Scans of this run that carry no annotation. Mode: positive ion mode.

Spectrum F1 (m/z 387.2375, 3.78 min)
mz_array = [109.094,119.083,128.981,133.080,150.132,155.059,157.119,166.946,173.130,189.081,230.123,234.737,243.110,252.032,269.142,280.148,286.976,299.049,300.091,312.070,325.091,327.077,353.034,358.215,361.129,367.091,367.252,368.272,371.122,387.234];
intensity_array = [0.036,0.021,0.012,0.025,0.029,0.030,0.036,0.019,0.025,0.029,0.016,0.021,0.031,0.022,0.047,0.021,0.034,0.016,0.030,0.021,0.031,0.024,0.034,0.019,0.028,0.048,0.020,0.028,0.025,1.000];

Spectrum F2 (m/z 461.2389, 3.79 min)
mz_array = [87.035,93.067,125.095,127.074,133.059,147.115,170.047,177.159,179.086,183.136,189.005,189.131,200.077,207.046,207.144,223.057,231.083,250.096,253.078,253.167,267.005,271.037,274.814,281.174,282.180,285.094,298.236,299.099,304.155,392.114,405.241,414.168,422.084,443.235,459.121,459.165];
intensity_array = [0.090,0.145,0.076,0.062,0.080,0.069,0.090,0.073,0.100,0.076,0.080,0.080,0.062,0.073,0.107,0.097,0.093,0.097,0.066,0.090,0.073,0.076,0.097,1.000,0.204,0.093,0.066,0.062,0.066,0.104,0.083,0.080,0.066,0.083,0.107,0.066];

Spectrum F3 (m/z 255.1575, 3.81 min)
mz_array = [105.027,133.097,145.060,151.085,151.105,169.079,180.107,189.042,195.137,202.066,209.118,211.023,214.150,217.179,227.078,239.157,245.003,255.156];
intensity_array = [0.065,0.082,0.061,0.089,0.119,0.096,0.055,0.089,0.065,0.089,0.055,0.065,0.038,0.068,0.051,0.075,0.041,1.000];

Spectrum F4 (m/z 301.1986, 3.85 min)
mz_array = [100.962,109.096,119.085,137.051,145.100,178.055,189.127,225.176,241.134,244.999,263.018,283.254,284.181,294.140,299.189,301.200];
intensity_array = [0.074,0.104,0.123,0.097,0.078,0.093,0.056,0.074,0.041,0.041,0.097,0.119,0.082,0.063,0.145,1.000];

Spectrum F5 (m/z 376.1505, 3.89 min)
mz_array = [79.049,80.050,130.061,131.066,156.013,211.021,212.025,216.082,223.091,229.087,238.081,248.078,256.064,259.113,261.103,264.100,265.150,272.048,280.091,284.121,285.097,299.067,302.113,303.114,326.120,329.970,331.141,339.136,341.262,353.148,361.028,361.091,374.164,376.150];
intensity_array = [0.038,0.049,0.195,0.025,0.032,0.043,0.025,0.042,0.031,0.036,0.028,0.038,0.028,0.027,0.026,0.026,0.032,0.033,0.023,0.036,0.040,0.026,0.046,0.041,0.062,0.028,0.030,0.027,0.035,0.040,0.025,0.023,0.033,1.000];

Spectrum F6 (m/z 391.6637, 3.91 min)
mz_array = [82.070,111.040,111.112,122.035,124.078,130.064,136.070,147.030,176.142,180.007,201.052,218.086,240.066,278.082,278.107,299.047,331.102,359.093,365.171,370.157,371.171,389.244,391.659];
intensity_array = [0.096,0.114,0.083,0.101,0.096,0.066,0.193,0.053,0.118,0.070,0.079,0.114,0.066,0.083,0.101,0.088,0.162,0.088,0.083,0.136,0.101,0.307,1.000];

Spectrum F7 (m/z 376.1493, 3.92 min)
mz_array = [120.073,123.091,123.101,127.035,130.064,173.027,177.091,182.004,195.087,213.143,223.089,227.095,235.952,245.049,245.146,248.064,262.103,285.113,287.109,290.084,294.133,300.067,306.105,308.112,311.112,312.121,324.111,327.158,329.072,349.141,356.120,357.120,360.136,374.155,374.214,376.148];
intensity_array = [0.018,0.029,0.027,0.027,0.119,0.020,0.021,0.023,0.023,0.019,0.027,0.027,0.018,0.022,0.018,0.023,0.033,0.024,0.021,0.030,0.031,0.030,0.019,0.025,0.021,0.032,0.023,0.032,0.022,0.023,0.020,0.023,0.020,0.059,0.018,1.000];

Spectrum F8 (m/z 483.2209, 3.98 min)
mz_array = [95.046,103.036,117.088,127.091,139.145,148.073,161.096,175.147,185.065,187.112,192.984,195.058,203.139,233.195,247.093,249.045,255.172,265.020,297.107,308.168,309.067,322.083,323.122,327.079,353.188,358.056,377.216,379.210,399.082,422.228,431.202,431.329,461.139,467.229,468.233,483.223];
intensity_array = [0.095,0.084,0.092,0.179,0.099,0.126,0.069,0.111,0.065,0.076,0.069,0.095,0.099,0.122,0.107,0.076,0.099,0.080,0.092,0.053,0.107,0.122,0.053,0.046,0.080,0.080,0.080,0.073,0.088,0.069,0.103,0.065,0.080,0.050,0.057,1.000];

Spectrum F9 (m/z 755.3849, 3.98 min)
mz_array = [113.056,117.058,131.081,147.039,151.074,160.994,165.090,177.094,205.121,219.222,241.202,269.171,272.093,285.168,315.058,318.090,327.131,328.290,337.238,345.065,346.071,347.060,375.074,411.295,443.140,444.138,445.119,445.157,489.323,490.328,507.324,571.254,677.353,718.223,729.177,747.246];
intensity_array = [0.068,0.066,0.068,0.077,0.086,0.077,1.000,0.066,0.099,0.086,0.062,0.099,0.086,0.102,0.073,0.066,0.064,0.062,0.077,0.271,0.324,0.062,0.068,0.095,0.071,0.093,0.082,0.084,0.157,0.106,0.221,0.093,0.082,0.093,0.064,0.077];

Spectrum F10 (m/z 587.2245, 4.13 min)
mz_array = [105.068,116.051,117.062,118.030,119.084,127.035,129.067,155.050,159.116,171.083,177.127,201.131,217.048,219.095,249.141,285.151,287.236,291.044,291.116,339.163,340.181,366.951,371.148,372.157,389.165,390.164,404.751,407.169,451.263,463.662,508.155,535.211,581.236,585.248,585.291,587.218];
intensity_array = [0.072,0.092,0.082,0.079,0.064,0.217,0.064,0.120,1.000,0.118,0.455,0.092,0.079,0.084,0.072,0.161,0.079,0.061,0.064,0.092,0.077,0.079,0.225,0.077,0.289,0.184,0.074,0.422,0.090,0.061,0.092,0.061,0.066,0.082,0.100,0.100];

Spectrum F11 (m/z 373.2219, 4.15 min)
mz_array = [91.056,121.031,130.121,175.023,219.016,244.100,261.169,266.129,267.034,268.105,272.087,287.036,287.080,293.055,301.075,321.051,325.126,327.150,339.054,351.176,356.037,359.100,371.190,373.221];
intensity_array = [0.107,0.046,0.052,0.055,0.095,0.095,0.064,0.080,0.061,0.070,0.034,0.076,0.095,0.128,0.052,0.055,0.183,0.037,0.070,0.040,0.058,0.064,0.177,1.000];

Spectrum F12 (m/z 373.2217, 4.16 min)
mz_array = [154.012,154.110,163.069,177.164,195.013,201.016,207.031,211.057,239.129,247.089,252.094,259.085,272.997,292.996,293.071,293.134,295.227,301.144,304.104,315.008,329.121,330.124,333.121,337.271,338.278,345.184,363.710,366.161,371.182,371.203,373.218];
intensity_array = [0.036,0.038,0.051,0.067,0.051,0.049,0.056,0.042,0.064,0.111,0.078,0.067,0.040,0.071,0.044,0.056,0.053,0.058,0.053,0.069,0.071,0.056,0.053,0.049,0.038,0.116,0.031,0.058,0.033,0.042,1.000];

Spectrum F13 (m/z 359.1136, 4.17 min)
mz_array = [84.037,191.069,193.043,220.132,225.053,231.068,241.044,254.946,255.084,281.013,285.042,287.051,288.913,298.085,301.069,310.054,313.036,313.130,316.034,316.089,317.058,325.067,326.079,327.081,328.059,328.320,329.074,330.086,332.411,334.191,343.076,343.199,344.096,345.093,357.179,359.115];
intensity_array = [0.068,0.032,0.066,0.034,0.064,0.044,0.044,0.048,0.038,0.068,0.042,0.076,0.034,0.187,0.139,0.056,0.060,0.066,0.050,0.040,0.042,0.089,0.386,0.078,0.064,0.060,0.354,0.032,0.032,0.054,0.105,0.038,0.113,0.036,0.042,1.000];

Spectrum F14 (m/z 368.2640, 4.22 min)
mz_array = [85.026,99.076,101.057,107.083,117.089,133.085,171.059,182.171,213.135,217.143,218.143,235.150,257.113,276.187,279.110,329.108,351.242,352.119,352.232,352.255];
intensity_array = [0.146,0.044,1.000,0.070,0.073,0.063,0.111,0.092,0.089,0.130,0.079,0.067,0.079,0.083,0.063,0.051,0.308,0.067,0.048,0.063];

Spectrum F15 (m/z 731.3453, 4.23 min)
mz_array = [123.118,137.059,157.104,167.067,178.102,179.055,205.073,207.071,219.190,249.083,259.078,287.029,315.085,320.118,325.195,331.122,350.264,357.341,365.114,368.242,457.196,528.191,535.052,557.218,569.290,591.196,619.270,633.186,637.140,649.253,663.778,698.351,728.844,729.234,729.333,731.343];
intensity_array = [0.030,0.035,0.029,0.031,0.031,0.031,0.032,0.038,0.043,0.031,0.029,0.031,0.030,0.036,0.037,0.032,0.038,0.030,0.030,0.032,0.053,0.034,0.044,0.047,0.036,0.032,0.030,0.035,0.052,0.036,0.040,0.052,0.059,0.034,0.081,1.000];

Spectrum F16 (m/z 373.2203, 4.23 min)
mz_array = [112.986,121.062,127.033,145.100,149.098,164.084,165.038,167.028,178.024,191.034,191.072,193.064,198.070,211.058,217.023,220.808,235.141,244.095,270.979,289.128,293.137,302.034,302.205,313.195,316.073,316.192,321.123,324.127,325.129,326.134,332.994,356.661,360.070,365.062,371.234,373.224];
intensity_array = [0.067,0.059,0.072,0.048,0.056,0.046,0.083,0.043,0.080,0.083,0.059,0.067,0.046,0.129,0.059,0.080,0.091,0.056,0.064,0.059,0.121,0.091,0.051,0.048,0.070,0.046,0.064,0.059,0.048,0.054,0.046,0.062,0.051,0.046,0.139,1.000];

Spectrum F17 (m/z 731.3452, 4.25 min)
mz_array = [111.113,125.088,200.983,203.115,205.139,221.082,230.051,231.102,244.133,260.069,287.164,313.220,315.086,319.119,343.193,349.108,357.124,367.153,367.239,371.174,407.236,441.274,500.240,537.046,569.299,570.293,589.370,610.285,613.207,621.197,645.261,652.318,714.375,729.113,729.404,731.346];
intensity_array = [0.064,0.048,0.054,0.074,0.060,0.074,0.050,0.048,0.058,0.050,0.062,0.052,0.048,0.048,0.052,0.048,0.056,0.062,0.050,0.050,0.068,0.054,0.052,0.052,0.101,0.056,0.070,0.054,0.064,0.052,0.054,0.052,0.085,0.052,0.066,1.000];

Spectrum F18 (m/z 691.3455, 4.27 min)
mz_array = [96.084,127.041,145.100,147.131,159.119,173.040,175.101,177.054,177.114,199.110,217.195,225.163,229.144,239.185,247.207,263.116,264.086,269.173,270.171,271.191,294.184,349.248,367.256,383.193,413.212,431.221,459.735,489.318,511.293,512.290,531.316,575.273,578.245,597.207,653.249,689.312];
intensity_array = [0.100,0.161,0.138,0.138,0.203,0.199,0.100,0.184,0.107,0.111,0.103,0.111,0.215,0.192,0.149,0.115,0.119,1.000,0.169,0.123,0.111,0.291,0.211,0.115,0.326,0.134,0.142,0.119,0.176,0.157,0.115,0.100,0.107,0.100,0.100,0.180];

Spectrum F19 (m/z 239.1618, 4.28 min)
mz_array = [94.070,149.051,158.972,194.158,221.133,239.164];
intensity_array = [0.109,0.070,0.036,0.053,0.053,1.000];

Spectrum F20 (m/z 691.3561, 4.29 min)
mz_array = [81.029,119.084,132.083,147.094,151.050,173.049,175.040,177.126,183.076,194.102,203.033,207.084,229.123,229.156,232.126,248.136,251.168,269.175,270.176,270.921,291.203,339.167,349.229,350.119,350.239,375.192,413.219,425.148,431.247,457.095,475.306,488.132,511.290,575.258,612.199,691.363];
intensity_array = [0.062,0.137,0.062,0.065,0.081,0.073,0.075,0.132,0.134,0.062,0.070,0.097,0.073,0.108,0.078,0.062,0.081,1.000,0.411,0.073,0.086,0.062,0.073,0.070,0.075,0.062,0.312,0.091,0.108,0.078,0.073,0.067,0.091,0.097,0.075,0.091];

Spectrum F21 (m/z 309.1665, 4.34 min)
mz_array = [123.118,135.114,145.108,149.053,176.979,181.094,233.045,233.175,242.987,251.194,260.032,275.114,284.975,307.194,309.164];
intensity_array = [0.201,0.093,0.120,0.073,0.054,0.116,0.070,0.116,0.100,0.081,0.046,0.085,0.062,0.050,1.000];

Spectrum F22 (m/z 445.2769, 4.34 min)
mz_array = [117.062,117.089,119.095,151.075,161.133,165.090,183.060,195.048,219.112,233.176,249.114,253.096,271.136,297.064,328.182,332.224,354.369,356.935,359.703,363.074,363.197,374.150,389.232,401.117,425.158,425.249,425.312,428.691,434.165,435.223,441.978,443.248,443.336,445.279];
intensity_array = [0.013,0.020,0.022,0.011,0.018,0.017,0.015,0.014,0.021,0.014,0.024,0.015,0.023,0.015,0.033,0.020,0.018,0.025,0.025,0.020,0.009,0.020,0.026,0.028,0.023,0.016,0.013,0.020,0.015,0.020,0.010,0.021,0.020,1.000];

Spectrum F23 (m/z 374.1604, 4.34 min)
mz_array = [93.067,135.041,147.111,149.007,152.057,152.986,156.036,158.991,177.007,185.011,191.031,202.085,203.016,212.102,221.109,227.037,241.088,243.089,244.098,252.091,253.087,261.042,271.059,286.086,293.090,293.129,317.063,318.111,325.121,333.120,345.132,349.191,360.085,365.149,372.212,374.162];
intensity_array = [0.130,0.144,0.130,0.192,0.154,0.144,0.197,0.240,0.159,0.125,0.149,0.120,0.144,0.236,0.154,0.130,0.173,0.144,0.418,0.591,0.173,0.111,0.178,0.192,0.154,0.457,0.178,0.558,1.000,0.207,0.139,0.125,0.154,0.144,0.154,0.490];

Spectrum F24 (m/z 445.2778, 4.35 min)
mz_array = [95.091,117.086,118.068,134.055,154.063,191.054,197.030,218.008,223.145,243.105,243.178,249.057,252.098,259.130,279.039,292.220,311.165,313.021,317.142,327.191,346.061,356.660,367.083,382.150,406.872,407.290,421.092,424.298,426.303,430.170,441.323,442.870,443.228,443.257,443.366,445.279];
intensity_array = [0.029,0.017,0.017,0.018,0.017,0.019,0.012,0.018,0.015,0.012,0.024,0.012,0.014,0.015,0.013,0.014,0.013,0.018,0.023,0.019,0.019,0.012,0.012,0.019,0.013,0.012,0.013,0.009,0.019,0.011,0.014,0.014,0.014,0.016,0.010,1.000];

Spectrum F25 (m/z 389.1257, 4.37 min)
mz_array = [81.061,144.975,151.069,162.061,163.076,165.054,169.010,177.032,183.027,197.009,251.187,259.062,262.107,284.126,298.054,300.351,316.057,317.140,327.049,331.090,341.071,342.080,343.047,344.034,347.162,356.105,359.076,359.141,360.080,361.114,374.103,374.137,375.106,387.190,387.245,389.127];
intensity_array = [0.017,0.025,0.024,0.017,0.019,0.019,0.023,0.028,0.019,0.046,0.016,0.017,0.022,0.019,0.019,0.023,0.028,0.032,0.018,0.025,0.021,0.016,0.030,0.022,0.017,0.018,0.232,0.028,0.075,0.017,0.075,0.022,0.027,0.032,0.029,1.000];

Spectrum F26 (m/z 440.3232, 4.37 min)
mz_array = [97.068,97.098,101.088,103.035,115.070,117.089,118.072,135.098,147.094,173.114,174.116,175.132,195.103,227.160,231.162,232.164,233.143,233.180,233.984,249.151,283.111,289.205,291.213,306.135,311.110,357.064,363.163,365.272,385.253,405.274,411.941,423.142,423.306,423.675,425.307,440.321];
intensity_array = [0.196,0.273,0.086,0.105,0.498,1.000,0.086,0.129,0.153,0.196,0.120,0.665,0.120,0.144,0.273,0.081,0.153,0.086,0.120,0.081,0.100,0.177,0.120,0.105,0.139,0.081,0.115,0.100,0.120,0.134,0.100,0.105,0.100,0.148,0.349,0.799];

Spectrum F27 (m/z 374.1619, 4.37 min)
mz_array = [97.024,149.010,149.031,163.069,171.000,173.117,186.013,223.047,235.969,245.046,252.974,270.061,271.064,281.013,286.088,286.168,293.067,294.132,294.763,302.052,314.071,315.080,325.129,329.070,330.260,333.117,342.070,343.073,345.065,359.025,359.076,360.082,365.158,371.205,372.209,374.163];
intensity_array = [0.185,0.173,0.198,0.148,0.191,0.290,0.247,0.191,0.167,0.148,0.228,0.247,0.574,0.161,0.235,0.173,0.185,0.185,0.216,0.216,0.451,0.259,0.340,0.161,0.167,0.216,0.549,0.259,0.247,0.185,0.198,0.661,0.370,0.284,1.000,0.198];

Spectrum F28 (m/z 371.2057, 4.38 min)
mz_array = [91.049,144.067,162.089,169.065,191.005,203.029,205.039,205.137,208.068,210.150,221.106,225.055,229.074,241.008,253.112,255.063,270.104,277.048,283.080,286.092,287.089,301.036,312.692,314.075,315.100,315.693,325.130,325.184,329.168,333.118,344.054,351.188,360.079,369.157,369.244,371.206];
intensity_array = [0.073,0.065,0.065,0.062,0.056,0.039,0.054,0.079,0.048,0.085,0.045,0.048,0.045,0.059,0.068,0.065,0.048,0.079,0.059,0.062,0.073,0.054,0.048,0.104,0.059,0.048,0.056,0.070,0.065,0.076,0.152,0.039,0.065,0.056,0.138,1.000];

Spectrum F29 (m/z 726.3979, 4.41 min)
mz_array = [80.053,135.112,147.043,163.059,217.163,251.115,255.159,269.174,270.177,275.140,275.198,276.048,287.186,292.122,349.240,350.247,351.092,352.083,365.253,367.244,369.265,377.158,406.247,433.196,457.322,503.302,523.342,566.202,575.302,583.101,589.690,637.373,679.374,680.381,682.355,723.373];
intensity_array = [0.074,0.096,0.077,0.077,0.102,0.091,0.441,1.000,0.193,0.088,0.160,0.074,0.072,0.083,0.380,0.289,0.174,0.113,0.072,0.193,0.096,0.088,0.083,0.074,0.113,0.083,0.083,0.077,0.085,0.083,0.138,0.091,0.204,0.130,0.085,0.328];

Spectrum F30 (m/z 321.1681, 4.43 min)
mz_array = [94.072,127.077,137.126,177.004,191.012,225.044,234.068,282.137,301.129,303.108,319.184,321.169];
intensity_array = [0.064,0.061,0.090,0.209,0.103,0.055,0.061,0.064,0.061,0.055,0.084,1.000];

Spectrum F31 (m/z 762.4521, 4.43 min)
mz_array = [87.038,89.053,121.099,133.082,150.980,163.108,165.088,174.003,177.107,241.214,242.137,311.217,323.263,327.218,348.149,349.242,350.260,376.093,405.258,433.842,475.346,476.179,479.301,479.365,497.369,498.370,501.323,501.348,579.256,598.197,616.168,681.403,683.305,723.415,750.238,762.448];
intensity_array = [0.111,0.183,0.086,0.280,0.125,0.093,0.128,0.107,0.121,0.086,0.100,0.093,0.107,0.090,0.111,0.086,0.111,0.104,0.104,0.093,0.107,0.100,0.128,0.775,1.000,0.159,0.100,0.138,0.149,0.114,0.100,0.145,0.090,0.232,0.138,0.810];

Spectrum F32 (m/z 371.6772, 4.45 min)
mz_array = [153.017,163.072,165.060,181.013,182.016,182.052,185.055,220.095,221.111,228.090,231.069,240.112,244.097,270.044,285.049,285.140,313.076,314.152,315.092,326.071,327.057,328.053,328.162,335.664,340.661,341.158,342.072,343.082,344.086,349.666,357.095,358.110,360.089,362.679,363.177,371.675];
intensity_array = [0.036,0.026,0.026,0.068,0.022,0.020,0.018,0.027,0.020,0.022,0.020,0.018,0.032,0.028,0.031,0.030,0.026,0.028,0.063,0.022,0.037,0.060,0.032,0.023,0.023,0.023,0.025,0.609,0.125,0.055,0.103,0.094,0.024,0.064,0.021,1.000];

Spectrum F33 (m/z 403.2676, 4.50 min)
mz_array = [85.027,165.058,166.058,206.089,215.027,219.102,243.941,255.179,272.153,273.940,297.055,326.138,342.070,344.970,352.905,355.676,356.037,359.209,382.173,386.291,401.206,401.250,403.267];
intensity_array = [0.029,0.017,0.022,0.024,0.020,0.020,0.020,0.020,0.028,0.017,0.036,0.018,0.023,0.010,0.014,0.022,0.016,0.011,0.028,0.019,0.015,0.107,1.000];

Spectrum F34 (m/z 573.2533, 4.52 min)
mz_array = [84.077,99.041,112.947,113.092,117.085,124.987,133.092,154.019,161.125,174.109,177.054,191.072,199.124,215.107,254.959,259.072,293.211,356.173,373.224,381.241,403.161,407.226,447.248,453.372,457.189,478.156,501.220,522.241,559.347,563.390,568.691,570.264,570.300,570.566,570.704,573.254];
intensity_array = [0.031,0.056,0.024,0.025,0.026,0.030,0.025,0.035,0.023,0.026,0.023,0.035,0.023,0.028,0.036,0.031,0.062,0.033,0.025,0.028,0.024,0.023,0.024,0.031,0.021,0.035,0.030,0.024,0.031,0.026,0.026,0.024,0.059,0.023,0.031,1.000];

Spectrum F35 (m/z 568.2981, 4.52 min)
mz_array = [99.040,181.051,183.169,195.116,231.207,243.164,244.873,265.215,269.130,271.070,285.100,301.199,319.142,332.085,343.143,345.109,347.165,350.237,391.174,395.100,407.217,433.670,468.269,470.106,488.196,493.128,501.002,509.239,524.148,534.256,535.658,545.787,550.250,551.261,565.349,568.293];
intensity_array = [1.000,0.102,0.093,0.144,0.111,0.125,0.093,0.157,0.125,0.097,0.093,0.102,0.097,0.093,0.199,0.093,0.181,0.116,0.116,0.324,0.139,0.111,0.107,0.130,0.093,0.116,0.171,0.093,0.120,0.185,0.125,0.134,0.097,0.130,0.097,0.481];

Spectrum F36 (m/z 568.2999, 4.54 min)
mz_array = [85.021,97.059,99.036,133.077,159.056,161.121,169.129,199.094,199.126,205.113,227.184,229.142,242.193,253.068,275.198,283.217,283.244,283.266,289.216,304.224,339.182,343.311,349.252,366.828,391.138,417.023,468.185,488.209,491.071,508.149,510.693,522.632,526.484,550.693,565.162,568.307];
intensity_array = [0.353,0.397,1.000,0.353,0.279,0.265,0.544,0.294,0.368,0.265,0.309,0.294,0.294,0.294,0.265,0.632,0.382,0.265,0.338,0.441,0.397,0.382,0.368,0.309,0.412,0.338,0.265,0.456,0.323,0.294,0.309,0.353,0.265,0.412,0.338,0.735];

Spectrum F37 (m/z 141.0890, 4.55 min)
mz_array = [79.053,81.066,82.065,105.039,109.030,109.061,113.059,127.047,137.946,141.088];
intensity_array = [0.096,0.567,0.062,0.048,0.062,0.487,0.027,0.033,0.052,1.000];

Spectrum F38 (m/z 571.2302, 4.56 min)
mz_array = [81.032,85.023,97.024,115.050,117.067,119.084,127.032,129.016,129.068,131.082,145.047,145.095,147.050,147.123,156.095,157.101,159.081,159.117,160.118,177.127,187.109,201.128,267.138,290.113,305.165,322.237,323.177,324.181,327.156,346.739,371.153,407.172,485.233,527.247,569.304,571.231];
intensity_array = [0.016,0.015,0.020,0.014,0.173,0.012,0.019,0.011,0.021,0.018,0.021,0.013,0.026,0.016,0.011,0.019,0.012,0.422,0.075,0.114,0.022,0.015,0.012,0.012,0.039,0.011,0.341,0.082,0.019,0.011,0.014,0.014,0.019,0.016,0.031,1.000];

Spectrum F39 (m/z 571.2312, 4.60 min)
mz_array = [105.063,113.037,117.069,127.038,130.069,147.054,148.056,148.121,159.114,160.118,177.128,178.132,198.108,221.130,223.200,229.143,239.142,251.115,267.130,275.164,294.165,305.165,321.064,323.178,324.180,389.168,402.681,443.144,473.107,479.213,528.229,529.241,554.315,555.672,569.295,571.230];
intensity_array = [0.024,0.016,0.106,0.031,0.015,0.047,0.018,0.013,0.117,0.042,0.114,0.018,0.016,0.014,0.013,0.031,0.014,0.022,0.013,0.013,0.018,0.013,0.014,0.250,0.045,0.024,0.016,0.013,0.014,0.013,0.013,0.018,0.014,0.015,0.346,1.000];

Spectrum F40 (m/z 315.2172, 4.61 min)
mz_array = [79.051,93.064,95.081,149.054,169.017,171.113,183.073,183.175,236.025,238.909,261.041,313.161,315.219];
intensity_array = [0.087,0.140,0.092,0.105,0.105,0.083,0.100,0.079,0.100,0.048,0.087,0.079,1.000];

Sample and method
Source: Citrus sinensis
Instrument: maXis 4G
Material: leaf
Extract: ethanol (100%)
Title: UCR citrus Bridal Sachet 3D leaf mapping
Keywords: citrus, orange, HLB, greening, leaf
Accession: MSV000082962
